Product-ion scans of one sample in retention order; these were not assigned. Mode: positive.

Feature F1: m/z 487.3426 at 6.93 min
```text
	462.261  100
	391.341  96
	444.248  78
	480.269  43
	392.349  28
	464.292  16
	466.257  16
	221.014  14
	287.293  13
	485.233  13
	391.240  13
	271.190  12
	463.255  12
	296.160  11
```

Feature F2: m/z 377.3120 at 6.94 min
```text
	195.121  100
	133.082  22
	213.225  14
	105.090  13
	147.097  12
	101.060  9
	243.730  6
	191.124  4
	196.121  4
```

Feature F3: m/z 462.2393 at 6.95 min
```text
	444.246  100
	445.248  24
	446.247  7
	372.282  5
	444.327  4
	453.759  4
	262.121  4
	325.252  4
	450.749  3
	178.997  3
	386.303  3
	459.350  3
	428.263  3
	444.455  3
```

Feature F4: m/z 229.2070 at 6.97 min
```text
	103.076  100
	89.060  57
	209.186  55
	163.137  45
	122.092  43
	93.069  41
	109.103  39
	83.086  38
	97.063  38
	83.052  36
	125.093  35
	139.109  34
	173.159  33
	115.112  33
```

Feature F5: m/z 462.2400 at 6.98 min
```text
	444.246  100
	445.246  30
	446.276  8
	446.234  5
	323.240  4
	444.351  4
	447.230  4
	445.311  4
	361.261  4
	306.243  4
	173.080  4
	389.268  3
	152.046  3
	254.139  3
```

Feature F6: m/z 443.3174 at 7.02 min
```text
	335.219  100
	441.379  93
	324.337  81
	243.883  71
	91.040  69
	367.257  68
	210.163  67
	441.291  59
	205.023  44
	298.242  43
	311.127  43
	372.336  41
	289.052  39
	307.231  38
```

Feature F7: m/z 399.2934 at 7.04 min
```text
	311.284  100
	397.266  91
	296.288  73
	381.706  73
	208.061  66
	397.376  66
	227.069  60
	185.099  49
	337.198  48
	356.307  48
	138.091  47
	288.187  39
	149.023  35
	249.285  15
```

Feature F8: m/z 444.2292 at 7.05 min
```text
	324.343  100
	406.289  98
	441.330  79
	150.134  77
	339.338  75
	306.212  65
	334.238  61
	348.220  61
	275.143  57
	282.034  57
	325.240  57
	406.255  55
	442.324  48
	330.101  46
```

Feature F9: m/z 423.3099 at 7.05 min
```text
	406.299  100
	140.036  61
	407.296  20
	408.298  15
	142.029  9
	178.077  7
	239.149  5
	372.248  5
	365.217  5
	375.323  5
	137.138  5
	407.248  5
	406.428  4
	220.933  4
```

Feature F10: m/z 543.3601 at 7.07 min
```text
	117.089  100
	175.136  83
	505.347  55
	389.254  51
	186.127  39
	447.288  38
	215.142  37
	81.033  36
	233.174  35
	157.121  30
	537.360  29
	390.246  29
	118.088  28
	463.235  27
```

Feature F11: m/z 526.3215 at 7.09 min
```text
	177.108  100
	523.335  93
	523.852  86
	524.358  83
	89.058  79
	377.212  69
	515.352  64
	221.136  64
	417.234  50
	117.090  47
	283.273  46
	421.237  43
	237.147  41
	83.048  40
```

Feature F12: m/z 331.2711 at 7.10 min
```text
	313.274  100
	239.237  87
	314.273  27
	125.131  18
	149.061  16
	123.116  13
	240.240  13
	145.113  11
	110.102  11
	95.085  10
	112.081  10
	139.144  9
	257.240  9
	151.147  8
```

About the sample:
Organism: Homo sapiens
MS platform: maXis
Preparation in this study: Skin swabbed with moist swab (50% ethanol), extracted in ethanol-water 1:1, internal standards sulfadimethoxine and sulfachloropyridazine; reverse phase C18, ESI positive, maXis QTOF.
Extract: ethanol-water 1:1
Material: facial skin swab
Method: C18 reverse phase, ESI positive, maXis
Clinical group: healthy
Data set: Shiseido skin samples
